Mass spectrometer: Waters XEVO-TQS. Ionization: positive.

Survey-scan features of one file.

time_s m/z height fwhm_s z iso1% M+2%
747 367.157 1.2e7 8 - - -
747 747.846 1.1e7 6 - - -
748 284.045 2.2e7 493 - - -
748 283.852 1.8e7 304 - - -
748 673.837 1.5e7 18 - - -
748 413.002 1.4e7 17 - - -
748 122.927 1.3e7 16 - - -
748 441.622 1.2e7 9 - - -
749 81.171 1.5e7 43 - - -
749 413.258 1.5e7 13 - - -
749 437.076 1.5e7 69 - - -
749 285.325 1.4e7 36 - - -
749 704.439 1.2e7 21 - - -
749 427.024 1.1e7 6 - - -
750 704.568 1.4e7 71 - - -
750 69.194 1.4e7 41 - - -
750 83.092 1.3e7 19 - - -
750 176.977 1.3e7 18 - - -
750 676.270 1.2e7 5 - - -
750 283.084 1.2e7 9 - - -
750 704.312 1.2e7 19 - - -
750 134.838 1.2e7 10 - - -
751 88.728 1.5e7 57 - - -
751 413.322 1.4e7 18 - - -
751 80.786 1.4e7 36 - - -
751 137.016 1.2e7 9 - - -
752 213.734 2.1e7 539 - - -
752 179.218 1.5e7 117 - - -
752 146.750 1.2e7 12 - - -
753 324.513 1.4e7 15 - - -
753 135.095 1.3e7 14 - - -
753 631.455 1.3e7 20 - - -
753 393.217 1.3e7 10 - - -
753 145.085 1.2e7 6 - - -
753 542.590 1.2e7 6 - - -
754 437.396 1.6e7 75 - - -
754 437.588 1.4e7 23 - - -
754 427.344 1.4e7 15 - - -
754 57.154 1.3e7 13 - - -
754 268.548 1.3e7 7 - - -
754 147.262 1.2e7 10 - - -
754 324.065 1.2e7 31 - - -
754 147.134 1.2e7 10 - - -
755 214.695 1.8e7 536 - - -
755 676.014 1.6e7 362 - - -
755 284.813 1.4e7 80 - - -
755 437.524 1.4e7 32 - - -
755 95.324 1.2e7 16 - - -
756 437.012 1.5e7 54 - - -
756 176.849 1.3e7 15 - - -
756 497.965 1.2e7 7 - - -
756 182.036 1.2e7 10 - - -
756 496.621 1.0e7 7 - - -
757 496.493 1.5e7 17 - - -
757 393.089 1.4e7 17 - - -
757 284.749 1.3e7 24 - - -
757 427.408 1.2e7 13 - - -
757 285.389 1.1e7 11 - - -
758 488.682 1.5e7 17 - - -
758 436.948 1.4e7 26 - - -
758 136.439 1.4e7 9 - - -
758 704.504 1.3e7 26 - - -
758 750.535 1.3e7 38 - - -
758 427.472 1.2e7 11 - - -
758 631.391 1.2e7 12 - - -
759 132.853 2.2e7 549 - - -
759 487.977 1.8e7 23 - - -
759 470.946 1.5e7 24 - - -
759 542.526 1.5e7 32 - - -
759 88.664 1.4e7 20 - - -
759 631.583 1.4e7 45 - - -
759 283.020 1.3e7 11 - - -
759 470.882 1.3e7 13 - - -
759 117.931 1.3e7 6 - - -
760 240.629 1.4e7 11 - - -
760 471.587 1.4e7 14 - - -
760 182.100 1.3e7 28 - - -
760 542.014 1.2e7 19 - - -
760 393.473 1.1e7 12 - - -
761 833.249 1.9e7 9 - - -
761 833.761 1.6e7 7 - - -
761 324.129 1.5e7 14 - - -
761 833.697 1.4e7 6 - - -
761 145.149 1.3e7 27 - - -
761 118.188 1.3e7 7 - - -
761 323.937 1.1e7 10 - - -
762 832.353 2.3e7 11 - - -
762 488.233 2.2e7 31 - - -
762 832.161 2.2e7 12 - - -
762 488.425 2.1e7 30 - - -
762 832.993 2.1e7 8 - - -
762 832.096 2.1e7 11 - - -
762 832.288 2.0e7 11 - - -
762 833.889 1.8e7 8 - - -
762 471.138 1.7e7 26 - - -
762 833.825 1.7e7 6 - - -
762 833.953 1.7e7 8 - - -
762 831.776 1.6e7 8 - - -
762 437.268 1.6e7 82 - - -
762 832.673 1.6e7 8 - - -
762 833.377 1.5e7 7 - - -
762 832.545 1.5e7 8 - - -
762 284.685 1.4e7 70 - - -
762 673.837 1.4e7 34 - - -
762 834.401 1.4e7 5 - - -
762 81.235 1.3e7 11 - - -
763 832.929 2.0e7 9 - - -
763 832.865 2.0e7 9 - - -
763 833.121 2.0e7 8 - - -
763 833.185 1.9e7 11 - - -
763 832.737 1.9e7 9 - - -
763 488.041 1.9e7 30 - - -
763 834.337 1.9e7 7 - - -
763 831.840 1.8e7 9 - - -
763 834.081 1.8e7 11 - - -
763 834.017 1.8e7 8 - - -
763 471.331 1.7e7 25 - - -
763 834.145 1.7e7 9 - - -
763 471.394 1.7e7 26 - - -
763 832.481 1.6e7 7 - - -
763 833.313 1.6e7 7 - - -
763 471.266 1.6e7 27 - - -
763 832.609 1.4e7 6 - - -
764 831.904 2.2e7 10 - - -
764 832.032 2.1e7 9 - - -
764 284.429 2.1e7 472 - - -
764 832.801 2.1e7 9 - - -
764 630.878 1.9e7 489 - - -
764 833.057 1.9e7 9 - - -
764 834.209 1.7e7 7 - - -
764 471.074 1.7e7 27 - - -
764 471.202 1.6e7 23 - - -
764 834.273 1.6e7 9 - - -
764 471.459 1.5e7 24 - - -
764 471.523 1.5e7 20 - - -
764 177.233 1.4e7 50 - - -
764 146.878 1.4e7 23 - - -
764 750.599 1.3e7 73 - - -
765 488.297 2.2e7 29 - - -
765 488.361 2.2e7 32 - - -
765 488.489 2.1e7 29 - - -
765 488.105 1.9e7 26 - - -
765 488.553 1.9e7 24 - - -
765 487.913 1.6e7 26 - - -
765 471.010 1.6e7 16 - - -
765 832.417 1.6e7 10 - - -
765 487.849 1.5e7 19 - - -
765 177.169 1.5e7 211 - - -
765 159.494 1.4e7 37 - - -
765 283.788 1.4e7 26 - - -
765 146.942 1.3e7 16 - - -
765 488.746 1.2e7 14 - - -
765 178.834 1.2e7 12 - - -
765 436.884 1.1e7 6 - - -
766 488.169 2.0e7 29 - - -
766 488.617 1.8e7 26 - - -
766 285.069 1.2e7 12 - - -
766 96.797 1.1e7 20 - - -
766 393.025 1.1e7 19 - - -
766 393.409 1.1e7 11 - - -
767 324.257 1.5e7 131 - - -
767 178.962 1.4e7 57 - - -
767 413.322 1.3e7 7 - - -
767 146.750 1.3e7 19 - - -
767 122.991 1.1e7 14 - - -
767 144.829 1.1e7 4 - - -
767 153.218 1.0e7 9 - - -
768 123.055 1.4e7 11 - - -
768 528.697 1.2e7 8 - - -
769 177.041 1.5e7 26 - - -
769 393.345 1.3e7 13 - - -
769 427.280 1.1e7 7 - - -
770 177.105 1.5e7 61 - - -
770 364.532 1.4e7 25 - - -
770 284.941 1.4e7 49 - - -
770 195.164 1.3e7 18 - - -
771 675.886 1.9e7 488 - - -
771 631.327 1.4e7 136 - - -
771 123.183 1.3e7 21 - - -
771 69.194 1.3e7 23 - - -
771 542.590 1.3e7 8 - - -
771 498.605 1.1e7 9 - - -
772 176.913 1.3e7 20 - - -
772 437.524 1.2e7 13 - - -
772 427.152 1.2e7 26 - - -
773 665.194 1.8e7 8 - - -
773 665.322 1.5e7 7 - - -
773 427.216 1.3e7 11 - - -
773 57.025 1.3e7 27 - - -
773 182.292 1.3e7 17 - - -
774 664.938 2.1e7 13 - - -
774 665.066 1.9e7 12 - - -
774 665.258 1.5e7 6 - - -
774 665.514 1.4e7 7 - - -
774 750.663 1.4e7 46 - - -
774 665.386 1.4e7 7 - - -
774 69.258 1.4e7 11 - - -
774 665.578 1.3e7 5 - - -
774 147.070 1.2e7 15 - - -
775 665.130 2.0e7 12 - - -
775 665.002 1.8e7 11 - - -
775 81.107 1.5e7 28 - - -
775 83.028 1.3e7 30 - - -
775 182.228 1.2e7 26 - - -
776 179.026 1.5e7 123 - - -
776 194.971 1.3e7 27 - - -
776 704.504 1.2e7 11 - - -
776 268.548 1.2e7 13 - - -
776 413.194 1.2e7 9 - - -
776 109.222 1.2e7 11 - - -
776 195.292 1.1e7 17 - - -
777 630.815 2.1e7 521 - - -
777 393.281 1.5e7 58 - - -
777 80.850 1.4e7 74 - - -
777 631.263 1.3e7 66 - - -
777 324.513 1.2e7 13 - - -
778 82.964 1.6e7 30 - - -
778 496.429 1.6e7 46 - - -
778 81.235 1.4e7 31 - - -
778 123.119 1.4e7 36 - - -
778 95.324 1.4e7 23 - - -
778 527.929 1.3e7 14 - - -
778 393.089 1.3e7 7 - - -
778 542.142 1.3e7 39 - - -
778 527.865 1.3e7 5 - - -
778 182.036 1.3e7 10 - - -
778 56.833 1.2e7 15 - - -
778 96.861 1.2e7 41 - - -
778 56.961 1.1e7 10 - - -
779 750.214 1.9e7 407 - - -
779 750.343 1.7e7 410 - - -
779 122.863 1.2e7 5 - - -
779 279.498 1.2e7 5 - - -
780 88.728 1.5e7 41 - - -
780 676.206 1.4e7 7 - - -
780 56.769 1.3e7 10 - - -
780 393.409 1.3e7 6 - - -
780 496.557 1.2e7 8 - - -
780 496.365 1.1e7 11 - - -
781 704.439 1.4e7 61 - - -
781 498.285 1.2e7 22 - - -
781 704.632 1.2e7 8 - - -
782 750.086 2.2e7 454 - - -
782 242.166 1.9e7 20 - - -
782 242.294 1.8e7 22 - - -
782 177.041 1.5e7 255 - - -
782 96.925 1.3e7 39 - - -
782 181.972 1.1e7 11 - - -
782 108.901 1.1e7 6 - - -
783 242.038 2.0e7 20 - - -
783 242.102 1.7e7 25 - - -
783 82.900 1.5e7 65 - - -
783 163.272 1.3e7 23 - - -
783 676.270 1.3e7 27 - - -
783 109.094 1.3e7 8 - - -
783 353.327 1.2e7 7 - - -
783 631.583 1.1e7 6 - - -
784 242.230 1.8e7 19 - - -
784 241.782 1.7e7 16 - - -
784 241.910 1.7e7 22 - - -
784 498.221 1.5e7 84 - - -
784 56.961 1.3e7 69 - - -
784 178.898 1.3e7 41 - - -
784 427.024 1.2e7 8 - - -
785 242.358 1.8e7 19 - - -
785 242.422 1.6e7 16 - - -
785 242.486 1.4e7 16 - - -
785 57.154 1.4e7 20 - - -
785 57.090 1.4e7 32 - - -
785 176.849 1.3e7 5 - - -
785 123.183 1.3e7 7 - - -
785 69.258 1.3e7 17 - - -
785 178.770 1.1e7 8 - - -
785 88.664 1.1e7 23 - - -
786 241.974 1.7e7 18 - - -
786 241.846 1.5e7 22 - - -
786 83.092 1.2e7 44 - - -
786 392.961 1.2e7 4 - - -
786 83.220 1.1e7 6 - - -
787 278.602 1.4e7 149 - - -
787 182.164 1.3e7 8 - - -
787 242.550 1.2e7 9 - - -
787 285.389 1.2e7 8 - - -
788 542.078 1.4e7 51 - - -
788 147.070 1.3e7 60 - - -
788 241.718 1.2e7 8 - - -
788 393.153 1.2e7 14 - - -
789 146.942 1.5e7 53 - - -
789 147.006 1.4e7 79 - - -
789 97.246 1.4e7 37 - - -
789 145.213 1.3e7 38 - - -
789 277.513 1.3e7 41 - - -
789 704.568 1.3e7 42 - - -
789 182.036 1.2e7 8 - - -
790 214.759 1.5e7 50 - - -
790 437.268 1.3e7 11 - - -
790 146.750 1.1e7 13 - - -
791 324.065 1.4e7 44 - - -
791 146.814 1.2e7 52 - - -
791 498.605 1.2e7 20 - - -
792 277.449 1.5e7 37 - - -
792 94.684 1.5e7 69 - - -
792 195.164 1.4e7 13 - - -
792 109.158 1.3e7 17 - - -
792 179.282 1.3e7 27 - - -
792 268.548 1.3e7 23 - - -
792 427.280 1.2e7 31 - - -
792 195.292 1.1e7 14 - - -
793 393.089 1.4e7 13 - - -
793 427.088 1.1e7 16 - - -
794 704.504 1.4e7 56 - - -
794 82.836 1.3e7 36 - - -
794 144.701 1.2e7 7 - - -
795 285.069 1.6e7 82 - - -
795 147.134 1.4e7 47 - - -
795 279.498 1.3e7 25 - - -
795 179.154 1.3e7 25 - - -
795 498.157 1.3e7 54 - - -
795 229.167 1.3e7 5 - - -
795 413.258 1.2e7 12 - - -
795 541.950 1.2e7 7 - - -
795 147.198 1.2e7 7 - - -
795 181.972 1.1e7 5 - - -
796 413.322 1.3e7 9 - - -
796 284.877 1.3e7 41 - - -
796 393.345 1.2e7 35 - - -
796 393.281 1.2e7 16 - - -
796 179.346 1.2e7 9 - - -
796 676.206 1.2e7 26 - - -
796 427.408 1.2e7 25 - - -
796 427.152 1.2e7 24 - - -
796 146.686 1.1e7 9 - - -
796 445.400 1.1e7 8 - - -
796 122.799 1.1e7 8 - - -
796 177.297 1.1e7 4 - - -
796 393.025 1.1e7 4 - - -
796 393.409 1.1e7 15 - - -
797 284.109 2.1e7 528 - - -
797 393.217 1.2e7 47 - - -
797 542.014 1.2e7 27 - - -
797 427.216 1.2e7 20 - - -
797 495.980 1.1e7 8 - - -
797 528.697 1.1e7 10 - - -
798 283.916 1.8e7 270 - - -
798 121.326 1.5e7 26 - - -
798 117.995 1.3e7 26 - - -
798 123.247 1.2e7 18 - - -
798 118.124 1.2e7 18 - - -
798 57.218 1.2e7 28 - - -
798 392.961 1.2e7 9 - - -
798 496.493 1.1e7 9 - - -
798 97.310 1.1e7 14 - - -
799 284.365 2.3e7 367 - - -
799 205.474 1.4e7 14 - - -
799 56.897 1.4e7 34 - - -
799 704.247 1.3e7 79 - - -
799 283.788 1.3e7 28 - - -
799 194.971 1.2e7 5 - - -
799 89.304 1.2e7 9 - - -
799 498.029 1.2e7 13 - - -
799 284.749 1.2e7 14 - - -
799 324.513 1.1e7 14 - - -
800 527.929 1.5e7 25 - - -
800 80.914 1.4e7 103 - - -
800 163.336 1.4e7 23 - - -
800 747.846 1.3e7 52 - - -
800 85.333 1.2e7 11 - - -
800 704.632 1.1e7 14 - - -
800 221.098 1.1e7 6 - - -
800 153.154 1.0e7 9 - - -
800 82.708 1.0e7 8 - - -
801 83.156 1.6e7 29 - - -
801 214.951 1.3e7 88 - - -
801 145.149 1.2e7 27 - - -
801 80.722 1.2e7 29 - - -
801 122.927 1.2e7 21 - - -
801 109.030 1.1e7 10 - - -
802 673.837 1.4e7 33 - - -
802 176.785 1.3e7 22 - - -
802 108.901 1.2e7 7 - - -
803 96.797 1.1e7 10 - - -
803 83.220 1.1e7 13 - - -
803 123.055 1.1e7 23 - - -
804 81.171 1.4e7 30 - - -
804 498.093 1.3e7 33 - - -
804 214.823 1.2e7 36 - - -
804 676.398 1.1e7 9 - - -
805 81.235 1.4e7 28 - - -
805 704.183 1.2e7 9 - - -
805 496.108 1.2e7 24 - - -
805 496.365 1.2e7 17 - - -
805 496.173 1.2e7 12 - - -
806 203.040 1.3e7 16 - - -
806 204.577 1.2e7 24 - - -
806 80.786 1.1e7 7 - - -
806 437.332 1.0e7 8 - - -
807 704.312 1.3e7 59 - - -
807 70.603 1.3e7 50 - - -
807 109.094 1.2e7 13 - - -
807 542.655 1.1e7 25 - - -
